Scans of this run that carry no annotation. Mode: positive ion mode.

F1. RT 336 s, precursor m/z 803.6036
ProductMz | 184.0734 | 203.1442 | 204.1452 | 219.1751 | 220.1785 | 221.1807 | 620.4741 | 729.4708 | 730.4705 | 744.4659 | 786.5331 | 801.0085
Relative | 4 | 3 | 1 | 100 | 76 | 20 | 6 | 1 | 3 | 7 | 28 | 2

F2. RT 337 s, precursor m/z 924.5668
ProductMz | 184.0730 | 728.2156 | 730.5374 | 924.5647
Relative | 11 | 1 | 100 | 28

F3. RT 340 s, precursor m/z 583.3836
ProductMz | 163.1191 | 195.0360 | 203.1434 | 219.1745 | 371.0544 | 389.0626 | 565.0699 | 583.3825
Relative | 3 | 37 | 4 | 100 | 18 | 10 | 2 | 45

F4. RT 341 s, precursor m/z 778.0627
ProductMz | 125.0019 | 166.0662 | 184.0751 | 494.3402 | 502.3283 | 573.5021 | 595.4630 | 719.4478 | 719.4619 | 756.5525 | 756.5784 | 757.5513
Relative | 10 | 1 | 100 | 7 | 2 | 10 | 4 | 4 | 8 | 21 | 6 | 3

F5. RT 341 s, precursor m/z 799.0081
ProductMz | 125.0021 | 125.0124 | 184.0733 | 185.0773 | 411.0464 | 477.3251 | 781.5686
Relative | 4 | 3 | 100 | 28 | 5 | 3 | 26

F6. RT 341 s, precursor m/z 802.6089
ProductMz | 203.1432 | 219.1745 | 220.1776 | 619.4686 | 729.4645 | 743.4604 | 785.5294
Relative | 3 | 100 | 45 | 8 | 3 | 9 | 22

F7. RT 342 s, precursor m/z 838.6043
ProductMz | 184.0733 | 502.3181 | 578.5134 | 578.5275 | 778.0731 | 778.5209 | 778.5566 | 780.5524 | 838.6072
Relative | 14 | 1 | 1 | 2 | 1 | 4 | 2 | 100 | 18

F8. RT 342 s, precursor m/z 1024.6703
ProductMz | 184.0726 | 264.2708 | 520.5106 | 538.5212 | 830.5679 | 844.6304 | 855.5358 | 862.6418 | 988.5313 | 1006.6417 | 1006.6757 | 1024.6675
Relative | 7 | 2 | 8 | 2 | 100 | 3 | 1 | 3 | 2 | 1 | 6 | 14

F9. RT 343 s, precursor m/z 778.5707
ProductMz | 146.9812 | 573.4865 | 595.4681 | 719.4592 | 776.0634
Relative | 11 | 21 | 80 | 100 | 6

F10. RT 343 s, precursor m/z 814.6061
ProductMz | 146.9827 | 184.0729 | 609.4787 | 609.5007 | 631.4700 | 755.4590 | 755.5105 | 756.5507 | 811.9404 | 811.9721 | 812.0208 | 814.6068
Relative | 2 | 16 | 2 | 1 | 23 | 27 | 2 | 100 | 1 | 1 | 1 | 10

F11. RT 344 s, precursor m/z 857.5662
ProductMz | 125.0024 | 184.0730 | 185.0771 | 805.4940 | 813.4967 | 831.5558
Relative | 9 | 100 | 19 | 6 | 13 | 7

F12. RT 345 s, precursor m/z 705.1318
ProductMz | 86.0986 | 125.0010 | 184.0738 | 185.0763 | 686.5694 | 702.3436 | 703.5765
Relative | 2 | 6 | 100 | 18 | 3 | 2 | 4

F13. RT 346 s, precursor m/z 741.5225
ProductMz | 125.0029 | 162.9575 | 184.0732 | 444.2087 | 502.3303 | 503.2935 | 503.3330 | 520.5162 | 558.4648 | 600.4969 | 682.4552 | 682.4925 | 682.5124 | 741.5312
Relative | 2 | 4 | 15 | 1 | 2 | 5 | 1 | 1 | 4 | 1 | 25 | 1 | 1 | 100

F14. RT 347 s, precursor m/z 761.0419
ProductMz | 184.0725 | 478.2629 | 478.3272 | 502.5006 | 524.3185 | 597.4802 | 597.5060 | 632.9217 | 682.4534 | 703.5542 | 703.5905 | 761.0371
Relative | 15 | 2 | 6 | 4 | 6 | 6 | 4 | 4 | 1 | 5 | 6 | 100

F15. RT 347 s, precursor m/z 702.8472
ProductMz | 125.0013 | 184.0735 | 185.0773 | 264.2627 | 685.5619
Relative | 5 | 100 | 4 | 2 | 7

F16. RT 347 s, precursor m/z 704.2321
ProductMz | 86.0982 | 125.0002 | 166.0615 | 184.0739 | 185.0764 | 685.5656 | 701.3495
Relative | 3 | 6 | 1 | 100 | 2 | 5 | 3

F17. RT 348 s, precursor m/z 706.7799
ProductMz | 86.0986 | 125.0007 | 184.0738 | 185.0766 | 186.0781 | 187.0812 | 688.5744 | 704.3393
Relative | 2 | 3 | 100 | 49 | 40 | 6 | 5 | 4

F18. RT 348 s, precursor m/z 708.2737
ProductMz | 87.1014 | 98.9840 | 124.9977 | 184.0732 | 185.0783 | 186.0802 | 187.0835 | 706.5960
Relative | 2 | 4 | 9 | 100 | 47 | 44 | 9 | 13

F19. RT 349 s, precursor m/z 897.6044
ProductMz | 184.0733 | 703.5742 | 897.6025
Relative | 25 | 100 | 16

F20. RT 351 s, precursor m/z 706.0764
ProductMz | 86.0978 | 125.0011 | 184.0734 | 185.0769 | 186.0780 | 687.5637 | 703.3253
Relative | 2 | 5 | 100 | 33 | 13 | 4 | 1

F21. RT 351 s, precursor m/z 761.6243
ProductMz | 184.0731 | 185.0774 | 520.5191 | 526.3251 | 598.4766 | 633.4269 | 703.5772
Relative | 47 | 2 | 2 | 1 | 2 | 2 | 100

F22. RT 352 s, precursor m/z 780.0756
ProductMz | 125.0012 | 184.0733 | 596.4716 | 778.1024
Relative | 2 | 100 | 3 | 5

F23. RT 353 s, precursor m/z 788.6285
ProductMz | 86.0979 | 125.0024 | 184.0737 | 361.2756 | 502.3287 | 599.5061 | 605.5054 | 647.5000 | 729.5014 | 770.6115 | 782.5820 | 786.1410 | 788.6254
Relative | 1 | 1 | 25 | 1 | 1 | 1 | 2 | 24 | 1 | 1 | 2 | 1 | 100

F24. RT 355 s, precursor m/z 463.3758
ProductMz | 164.0875 | 165.0896 | 195.0385 | 235.0811 | 403.3587 | 430.3799 | 430.4073 | 445.3719 | 446.1259 | 446.3723
Relative | 5 | 24 | 23 | 3 | 8 | 100 | 22 | 29 | 20 | 22

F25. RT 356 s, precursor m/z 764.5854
ProductMz | 125.0010 | 184.0744 | 203.1905 | 337.2712 | 478.3048 | 526.3329 | 579.5292 | 621.5159 | 623.5026 | 666.4744 | 706.5369 | 706.5982 | 756.5460 | 756.6007 | 762.1031 | 762.1382
Relative | 5 | 100 | 3 | 5 | 3 | 3 | 9 | 3 | 59 | 3 | 39 | 3 | 9 | 2 | 2 | 3

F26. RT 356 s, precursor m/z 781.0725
ProductMz | 86.0974 | 124.9998 | 184.0731 | 185.0903 | 336.2187 | 464.3110 | 472.2466 | 526.3269 | 546.5280 | 552.3557 | 587.0524 | 597.4558 | 597.4851 | 743.0955 | 756.0517 | 756.5314 | 778.1511 | 779.5545 | 781.0784
Relative | 2 | 5 | 100 | 2 | 2 | 5 | 2 | 2 | 2 | 3 | 2 | 3 | 3 | 5 | 3 | 3 | 4 | 2 | 14

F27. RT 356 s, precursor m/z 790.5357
ProductMz | 146.9804 | 184.0737 | 369.3521 | 404.3830 | 404.3946 | 502.3350 | 585.4861 | 607.4716 | 621.9581 | 647.4922 | 648.5074 | 649.5079 | 731.4662 | 732.5583 | 751.5751 | 752.5654 | 788.0235 | 790.5431
Relative | 1 | 7 | 1 | 1 | 1 | 1 | 1 | 13 | 1 | 1 | 1 | 4 | 14 | 1 | 2 | 2 | 1 | 100

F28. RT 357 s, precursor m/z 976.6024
ProductMz | 184.0733 | 782.5688 | 783.5710 | 976.5969
Relative | 10 | 100 | 1 | 27

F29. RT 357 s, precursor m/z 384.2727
ProductMz | 79.0574 | 86.0983 | 95.0891 | 104.1087 | 118.9201 | 119.0904 | 136.9323 | 162.9472 | 166.0679 | 180.9573 | 184.0737 | 222.0184 | 253.1574 | 262.2545 | 264.2674 | 266.1670 | 322.2471 | 369.2670 | 375.2675 | 375.2979 | 381.1561 | 384.2733
Relative | 1 | 2 | 3 | 1 | 11 | 1 | 3 | 35 | 3 | 2 | 3 | 5 | 1 | 17 | 4 | 1 | 2 | 1 | 18 | 3 | 2 | 100

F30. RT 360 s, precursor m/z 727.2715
ProductMz | 125.0000 | 184.0749 | 544.5048 | 588.9164 | 667.4850 | 668.5031
Relative | 6 | 100 | 32 | 7 | 28 | 90

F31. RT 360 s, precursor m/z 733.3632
ProductMz | 86.0999 | 125.0013 | 184.0736 | 185.0765 | 496.3359 | 730.2385 | 731.2083 | 731.2445
Relative | 1 | 5 | 100 | 11 | 2 | 3 | 2 | 2

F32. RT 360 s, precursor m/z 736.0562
ProductMz | 86.0965 | 125.0022 | 184.0727 | 184.0952 | 185.0779 | 186.0805 | 187.0797 | 528.5123 | 552.5254 | 552.5504 | 676.4932 | 676.5190 | 676.5455 | 736.0544
Relative | 15 | 23 | 90 | 9 | 67 | 39 | 9 | 8 | 43 | 16 | 6 | 18 | 18 | 100

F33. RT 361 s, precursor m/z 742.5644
ProductMz | 184.0736 | 601.5054 | 601.5355 | 713.0430 | 742.5558
Relative | 24 | 10 | 1 | 3 | 100

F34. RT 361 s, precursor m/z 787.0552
ProductMz | 184.0741 | 186.0873 | 478.3425 | 550.3265 | 623.4890 | 658.9326 | 658.9753 | 787.0542
Relative | 6 | 7 | 6 | 4 | 3 | 15 | 5 | 100

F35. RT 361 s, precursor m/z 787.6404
ProductMz | 86.1000 | 146.9990 | 184.0729 | 185.0767 | 476.3475 | 478.3329 | 529.5206 | 546.5079 | 550.3498 | 551.3266 | 623.4926 | 653.1907 | 659.4914 | 729.5839 | 729.6085
Relative | 11 | 7 | 100 | 23 | 33 | 20 | 21 | 43 | 7 | 41 | 30 | 23 | 31 | 8 | 58

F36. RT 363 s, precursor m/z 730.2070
ProductMz | 86.0987 | 104.1077 | 125.0009 | 184.0731 | 185.0761 | 711.5740 | 711.5936 | 712.5677 | 728.2751
Relative | 2 | 1 | 4 | 100 | 3 | 2 | 3 | 1 | 1

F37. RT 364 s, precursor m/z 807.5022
ProductMz | 86.0992 | 125.0009 | 166.0631 | 184.0742 | 185.0766 | 496.3405 | 497.3433 | 805.0128
Relative | 3 | 8 | 1 | 100 | 32 | 2 | 2 | 13

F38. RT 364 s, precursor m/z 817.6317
ProductMz | 86.1009 | 125.0013 | 166.0648 | 184.0738 | 184.8612 | 185.0777 | 478.3277 | 496.3491 | 497.3383 | 550.3299 | 623.5103 | 634.4863 | 645.4904 | 758.4785 | 759.5663 | 769.4602 | 769.4930 | 806.5720 | 806.6126 | 807.5731 | 808.5928 | 814.9890
Relative | 2 | 9 | 5 | 100 | 2 | 26 | 8 | 4 | 4 | 24 | 2 | 5 | 14 | 3 | 2 | 4 | 5 | 43 | 3 | 53 | 5 | 3

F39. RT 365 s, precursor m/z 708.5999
ProductMz | 124.9990 | 184.0734 | 185.0764 | 186.0778 | 187.0788 | 708.5968
Relative | 2 | 30 | 13 | 11 | 2 | 100

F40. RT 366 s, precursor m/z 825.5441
ProductMz | 124.9962 | 184.0756 | 367.1956 | 419.2529 | 463.3346 | 478.3265 | 514.2914 | 514.3007 | 550.2817 | 550.3270 | 623.4998 | 623.5159 | 642.5681 | 661.4185 | 697.4167 | 712.2762 | 772.5099 | 785.4277 | 785.4493 | 785.5101 | 822.9060 | 825.5405
Relative | 1 | 1 | 1 | 1 | 1 | 22 | 2 | 1 | 1 | 18 | 1 | 4 | 3 | 4 | 7 | 3 | 1 | 2 | 1 | 1 | 2 | 100

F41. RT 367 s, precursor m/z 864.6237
ProductMz | 184.0735 | 522.5245 | 540.5330 | 806.5669 | 864.6197
Relative | 14 | 2 | 3 | 100 | 13

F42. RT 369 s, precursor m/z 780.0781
ProductMz | 98.9877 | 124.9997 | 184.0723 | 185.0768 | 478.3236 | 597.4785 | 638.6149 | 721.4816 | 758.5409 | 758.5646 | 758.5911 | 759.5763 | 760.5718 | 760.6013
Relative | 3 | 4 | 83 | 11 | 3 | 5 | 2 | 7 | 5 | 26 | 18 | 100 | 32 | 6

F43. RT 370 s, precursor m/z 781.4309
ProductMz | 125.0008 | 166.0627 | 184.0732 | 184.8543 | 186.1872 | 186.7834 | 186.9280 | 478.3330 | 496.3222 | 496.3437 | 502.3110 | 502.3320 | 520.3541 | 575.4912 | 597.4913 | 598.4909 | 721.4804 | 722.4762 | 758.5693 | 759.5778 | 760.5848 | 762.5837
Relative | 17 | 6 | 100 | 5 | 2 | 1 | 2 | 7 | 2 | 2 | 2 | 3 | 2 | 4 | 2 | 4 | 3 | 8 | 54 | 4 | 6 | 1

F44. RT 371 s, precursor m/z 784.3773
ProductMz | 86.0984 | 125.0006 | 184.0737 | 185.0765 | 186.0780 | 782.0905
Relative | 2 | 5 | 100 | 23 | 6 | 3

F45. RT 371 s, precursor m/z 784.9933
ProductMz | 86.0985 | 125.0006 | 184.0738 | 185.0764 | 186.0776 | 782.0861
Relative | 2 | 5 | 100 | 28 | 11 | 4

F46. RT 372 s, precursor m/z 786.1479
ProductMz | 86.1006 | 125.0014 | 126.0021 | 184.0736 | 185.0775 | 186.0778 | 187.0812 | 783.0887
Relative | 2 | 6 | 3 | 100 | 39 | 26 | 5 | 2

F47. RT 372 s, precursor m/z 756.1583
ProductMz | 125.0048 | 184.0760
Relative | 5 | 100

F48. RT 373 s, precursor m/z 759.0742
ProductMz | 86.0993 | 125.0008 | 166.0633 | 184.0745 | 184.8559 | 496.3405 | 575.5030 | 756.1658
Relative | 4 | 9 | 2 | 100 | 2 | 2 | 1 | 6

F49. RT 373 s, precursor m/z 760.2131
ProductMz | 86.0986 | 125.0004 | 184.0743 | 185.0768 | 757.1646 | 758.5678
Relative | 3 | 6 | 100 | 16 | 3 | 1

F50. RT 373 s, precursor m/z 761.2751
ProductMz | 86.0982 | 125.0004 | 184.0739 | 185.0766 | 186.0783 | 758.1680 | 758.2060
Relative | 3 | 6 | 100 | 30 | 11 | 2 | 2

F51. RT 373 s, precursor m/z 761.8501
ProductMz | 86.0989 | 125.0008 | 184.0743 | 185.0770 | 186.0783 | 187.0804 | 759.1587
Relative | 2 | 4 | 100 | 48 | 37 | 6 | 9

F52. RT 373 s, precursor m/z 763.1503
ProductMz | 86.0995 | 125.0022 | 127.0062 | 168.0657 | 184.0738 | 185.0767 | 186.0782 | 187.0826 | 623.5007 | 761.5829
Relative | 2 | 6 | 2 | 2 | 100 | 48 | 38 | 13 | 5 | 34

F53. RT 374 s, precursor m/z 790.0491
ProductMz | 86.0981 | 184.0719 | 478.3332 | 479.3340 | 502.3276 | 526.3294 | 526.3546 | 527.3239 | 533.2993 | 533.8451 | 575.5012 | 575.5283 | 599.5106 | 600.5040 | 606.5164 | 661.4056 | 661.9299 | 737.4420 | 762.4498 | 790.0493
Relative | 1 | 1 | 13 | 6 | 4 | 11 | 2 | 2 | 2 | 2 | 7 | 3 | 2 | 6 | 2 | 2 | 1 | 1 | 5 | 100

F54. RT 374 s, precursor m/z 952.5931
ProductMz | 184.0733 | 758.5691 | 952.5997
Relative | 12 | 100 | 16

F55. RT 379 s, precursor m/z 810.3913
ProductMz | 125.0002 | 184.0734 | 185.0768 | 186.0783 | 808.0066 | 808.0562
Relative | 4 | 100 | 22 | 6 | 3 | 2

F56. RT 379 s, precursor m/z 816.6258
ProductMz | 86.0977 | 184.0737 | 502.3315 | 504.3422 | 505.3409 | 526.3256 | 527.3374 | 675.4395 | 756.1639 | 758.5684
Relative | 1 | 43 | 1 | 2 | 1 | 2 | 1 | 2 | 1 | 100

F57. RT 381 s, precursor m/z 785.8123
ProductMz | 86.0979 | 124.9997 | 166.0620 | 184.0729 | 184.8537 | 185.0751 | 522.3531 | 523.3568 | 602.5197 | 783.0994
Relative | 3 | 8 | 1 | 100 | 2 | 34 | 2 | 2 | 1 | 13

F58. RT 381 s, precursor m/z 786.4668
ProductMz | 124.9998 | 184.0727 | 185.0758 | 186.0769 | 784.0977
Relative | 5 | 100 | 29 | 8 | 5

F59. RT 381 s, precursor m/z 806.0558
ProductMz | 125.0008 | 184.0736 | 186.0827 | 747.4818 | 747.5648 | 776.5360 | 784.5838 | 785.5618 | 785.5865 | 786.5878
Relative | 3 | 65 | 2 | 6 | 12 | 13 | 34 | 4 | 100 | 26

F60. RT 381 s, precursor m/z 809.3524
ProductMz | 86.0964 | 125.0002 | 184.0731 | 185.0760 | 522.3581 | 623.5056 | 805.9893 | 807.0016 | 807.0320 | 807.0696
Relative | 1 | 4 | 100 | 8 | 1 | 1 | 2 | 2 | 2 | 3

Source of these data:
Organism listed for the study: Homo sapiens/Rattus norvegicus
Sample: method: QTOF positive mode
Title: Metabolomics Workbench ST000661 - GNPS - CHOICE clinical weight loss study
